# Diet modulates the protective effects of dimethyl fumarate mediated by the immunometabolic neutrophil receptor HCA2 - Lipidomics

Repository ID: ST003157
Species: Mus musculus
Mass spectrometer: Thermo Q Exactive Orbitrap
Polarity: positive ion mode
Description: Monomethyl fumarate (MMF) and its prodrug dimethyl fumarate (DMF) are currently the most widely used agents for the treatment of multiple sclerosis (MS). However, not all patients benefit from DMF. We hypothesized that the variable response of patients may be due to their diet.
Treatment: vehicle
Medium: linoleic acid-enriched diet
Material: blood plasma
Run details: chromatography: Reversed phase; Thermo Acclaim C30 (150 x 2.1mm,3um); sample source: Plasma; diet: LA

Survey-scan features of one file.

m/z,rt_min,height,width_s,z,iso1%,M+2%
1176.790,7.51,5.4e5,13,2,107,-
1024.469,7.51,4.0e5,13,-,-,-
812.479,7.51,3.9e5,22,-,-,-
256.299,7.51,3.4e5,74,-,-,-
1097.521,7.51,3.1e5,13,-,-,-
742.536,7.57,1.6e6,23,1,34,-
712.492,7.57,1.2e6,14,-,-,-
1002.693,7.57,7.5e5,29,2,189,-
1180.308,7.57,7.1e5,33,2,109,-
765.525,7.57,5.7e5,20,-,-,-
1130.289,7.57,5.4e5,16,-,-,-
828.606,7.57,3.8e5,52,-,-,-
786.596,7.57,3.1e5,63,-,-,-
721.585,7.62,9.4e6,14,1,43,8
880.583,7.62,9.2e6,14,1,52,18
792.552,7.62,8.6e6,18,1,49,-
1534.076,7.62,6.1e6,20,1,105,-
1486.081,7.62,5.9e6,14,1,82,43
1512.097,7.62,5.9e6,27,1,93,50
1508.061,7.62,5.3e6,17,1,99,-
1558.078,7.62,5.0e6,21,1,93,-
824.578,7.62,3.0e6,21,1,53,-
1227.752,7.62,2.2e6,14,-,-,-
802.589,7.62,2.2e6,31,-,-,-
1467.086,7.62,2.0e6,11,-,-,-
794.508,7.62,2.0e6,23,-,-,-
1249.737,7.62,2.0e6,14,1,66,-
803.599,7.62,1.9e6,23,-,-,-
1446.107,7.62,1.2e6,11,-,-,-
1469.094,7.62,1.2e6,11,-,-,-
1576.052,7.62,1.0e6,14,-,-,-
814.533,7.62,9.9e5,24,-,-,-
1578.085,7.62,7.1e5,33,-,-,-
1156.807,7.62,6.5e5,21,2,156,-
708.551,7.62,6.5e5,17,-,-,-
914.510,7.62,6.4e5,17,-,-,-
804.612,7.62,6.1e5,23,-,-,-
1571.082,7.62,5.9e5,37,-,-,-
1522.075,7.62,5.8e5,27,-,-,-
779.035,7.62,5.5e5,33,-,-,-
649.517,7.62,5.4e5,14,-,-,-
1236.801,7.62,4.0e5,21,-,-,-
1584.094,7.69,9.3e6,17,1,95,-
846.521,7.69,6.7e6,21,1,57,16
788.520,7.69,2.9e6,14,1,43,-
1517.103,7.69,1.7e6,14,-,-,-
756.610,7.69,1.6e6,23,-,-,-
597.485,7.69,1.0e6,17,-,-,-
1560.592,7.69,9.6e5,11,-,-,-
1545.073,7.69,9.3e5,21,1,78,-
1652.079,7.69,8.9e5,24,1,109,-
815.598,7.69,7.9e5,23,-,-,-
1626.068,7.69,7.3e5,23,1,126,-
1563.116,7.74,9.2e6,27,-,-,-
896.536,7.74,6.6e6,17,1,54,17
1612.129,7.74,5.7e6,14,1,101,-
734.576,7.74,5.5e6,13,1,46,-
1634.111,7.74,5.3e6,14,1,105,62
549.487,7.74,4.5e6,20,1,35,-
844.522,7.74,3.0e6,14,1,37,-
738.505,7.74,2.5e6,14,1,57,-
1608.094,7.74,2.2e6,24,1,105,-
1206.324,7.74,1.4e6,14,2,164,-
980.681,7.74,1.1e6,20,2,127,-
804.044,7.74,1.0e6,14,-,-,-
1231.328,7.74,9.1e5,17,1,89,-
1193.313,7.74,8.8e5,27,2,125,-
814.591,7.74,7.4e5,14,-,-,-
831.498,7.74,6.8e5,14,-,-,-
445.366,7.74,6.8e5,30,-,-,-
1596.086,7.74,6.2e5,17,-,-,-
887.511,7.74,5.0e5,32,-,-,-
1218.323,7.74,4.3e5,14,-,-,-
692.522,7.80,4.9e6,20,1,50,-
554.513,7.80,3.9e6,13,-,-,-
572.524,7.80,3.3e6,13,-,-,-
662.510,7.80,9.7e5,20,-,-,-
815.536,7.80,6.8e5,20,-,-,-
1594.099,7.80,6.4e5,13,-,-,-
762.564,7.80,4.9e5,17,-,-,-
881.513,7.85,1.2e7,9,1,48,16
859.531,7.85,1.1e7,16,1,57,16
764.557,7.85,6.5e6,16,1,47,-
818.567,7.85,5.6e6,20,1,51,15
774.564,7.85,4.8e6,16,1,52,-
903.496,7.85,3.9e6,9,-,-,-
1616.078,7.85,3.0e6,12,1,53,-
1638.054,7.85,2.1e6,20,1,107,69
741.552,7.85,2.0e6,12,-,-,-
1659.037,7.85,1.6e6,9,1,96,105
1742.042,7.85,1.3e6,16,-,-,-
1720.063,7.85,1.1e6,16,-,-,-
1764.025,7.85,9.9e5,16,-,-,-
958.665,7.85,9.4e5,20,2,110,-
1737.088,7.85,8.5e5,13,-,-,-
981.681,7.85,8.3e5,17,-,-,-
936.653,7.85,8.1e5,23,2,140,-
1562.111,7.91,9.7e6,30,-,-,-
1641.087,7.91,5.0e6,16,1,98,48
1663.068,7.91,3.5e6,16,1,98,74
750.564,7.91,3.4e6,16,1,44,-
1685.051,7.91,1.9e6,16,1,108,-
715.575,7.91,1.2e6,16,-,-,-
740.521,7.91,1.2e6,36,-,-,-
714.504,7.91,1.0e6,30,-,-,-
1623.073,7.91,5.6e5,20,-,-,-
1523.087,7.91,5.1e5,23,-,-,-
1538.112,7.95,1.1e7,16,1,99,42
1560.094,7.95,6.4e6,16,1,94,-
586.437,7.95,5.0e6,10,1,38,-
1195.328,7.95,3.0e6,13,1,75,-
1087.684,7.95,2.5e6,13,1,81,-
738.542,7.95,2.0e6,13,1,52,-
1182.322,7.95,1.9e6,13,2,94,-
1065.702,7.95,1.5e6,13,-,-,-
805.053,7.95,1.3e6,17,-,-,-
523.471,7.95,1.2e6,20,-,-,-
1573.600,7.95,1.2e6,13,-,-,-
1208.333,7.95,1.2e6,23,-,-,-
850.592,7.95,1.2e6,16,-,-,-
841.616,7.95,9.5e5,21,-,-,-
1655.100,7.95,8.9e5,20,-,-,-
911.616,7.95,8.6e5,14,-,-,-
790.573,7.95,6.5e5,21,-,-,-
1676.078,7.95,5.4e5,33,-,-,-
1620.092,7.95,5.2e5,29,-,-,-
1674.067,7.95,5.0e5,26,-,-,-
1648.072,7.95,4.6e5,20,2,208,-
1698.061,7.95,3.0e5,33,-,-,-
902.574,8.02,1.1e7,17,1,49,16
664.527,8.02,8.4e6,17,1,39,11
872.537,8.02,7.9e6,27,1,50,14
820.523,8.02,3.9e6,17,1,51,-
885.547,8.02,3.6e6,17,1,59,24
907.530,8.02,3.6e6,17,1,58,19
764.522,8.02,2.1e6,17,1,37,-
1711.070,8.02,1.5e6,20,1,83,83
929.508,8.02,1.2e6,17,-,-,-
940.523,8.02,8.8e5,23,1,75,-
889.526,8.02,8.6e5,23,-,-,-
914.638,8.02,7.7e5,21,2,86,-
862.505,8.02,6.2e5,23,-,-,-
860.598,8.02,4.9e5,23,-,-,-
507.401,8.07,9.3e6,11,-,-,-
852.558,8.07,6.7e6,15,1,39,-
790.534,8.07,4.1e6,15,1,50,-
857.515,8.07,3.0e6,21,1,61,-
835.532,8.07,2.5e6,17,-,-,-
1618.092,8.07,1.5e6,23,-,-,-
686.510,8.07,1.2e6,18,-,-,-
745.478,8.07,8.6e5,14,-,-,-
1262.945,8.07,5.8e5,14,-,-,-
878.566,8.13,1.1e7,26,1,51,-
855.569,8.13,7.7e6,24,-,-,-
816.550,8.13,3.1e6,20,1,53,-
690.540,8.13,2.3e6,23,1,40,-
946.556,8.13,8.4e5,14,-,-,-
829.678,8.13,5.5e5,16,-,-,-
905.586,8.13,4.0e5,17,-,-,-
761.567,8.13,3.4e5,13,-,-,-
623.503,8.19,7.0e6,16,1,47,-
839.553,8.19,3.9e6,13,1,52,20
882.598,8.19,2.4e6,16,1,48,-
822.526,8.19,1.4e6,23,-,-,-
923.558,8.19,7.7e5,13,-,-,-
766.535,8.24,9.8e6,13,1,49,-
846.522,8.24,8.2e6,13,1,44,-
1535.078,8.24,3.5e6,30,1,68,-
795.516,8.24,1.2e6,9,-,-,-
792.042,8.24,8.1e5,9,-,-,-
836.493,8.24,7.2e5,9,-,-,-
823.565,8.24,3.9e5,16,-,-,-
826.594,8.29,5.8e6,20,1,49,-
800.580,8.29,4.5e6,37,1,42,-
649.517,8.29,2.3e6,12,1,47,-
1501.100,8.29,1.8e6,24,-,-,-
1628.082,8.29,1.1e6,29,-,-,-
1610.108,8.34,7.6e6,24,1,111,-
766.573,8.34,5.5e6,17,1,50,-
896.534,8.34,5.4e6,13,1,53,-
1232.834,8.34,3.3e6,20,-,-,-
1599.112,8.34,3.1e6,24,-,-,-
1609.097,8.34,2.2e6,23,-,-,-
1984.355,8.34,1.9e6,13,-,-,-
850.595,8.34,1.8e6,24,-,-,-
1652.083,8.34,1.4e6,24,1,95,-
1584.104,8.39,9.7e6,14,1,106,-
1459.119,8.39,7.5e6,11,-,-,-
1550.111,8.39,5.5e6,14,1,93,68
1986.893,8.39,5.5e6,15,-,-,-
2038.894,8.39,3.8e6,24,-,-,-
1577.134,8.39,3.8e6,18,-,-,-
1531.617,8.39,3.5e6,18,-,-,-
1582.615,8.39,3.4e6,11,-,-,-
2339.679,8.39,3.2e6,18,-,-,-
2026.890,8.39,3.2e6,11,-,-,-
1974.397,8.39,2.9e6,15,-,-,-
1964.900,8.39,2.7e6,15,-,-,-
2027.398,8.39,2.5e6,18,-,-,-
1625.129,8.39,2.5e6,15,-,-,-
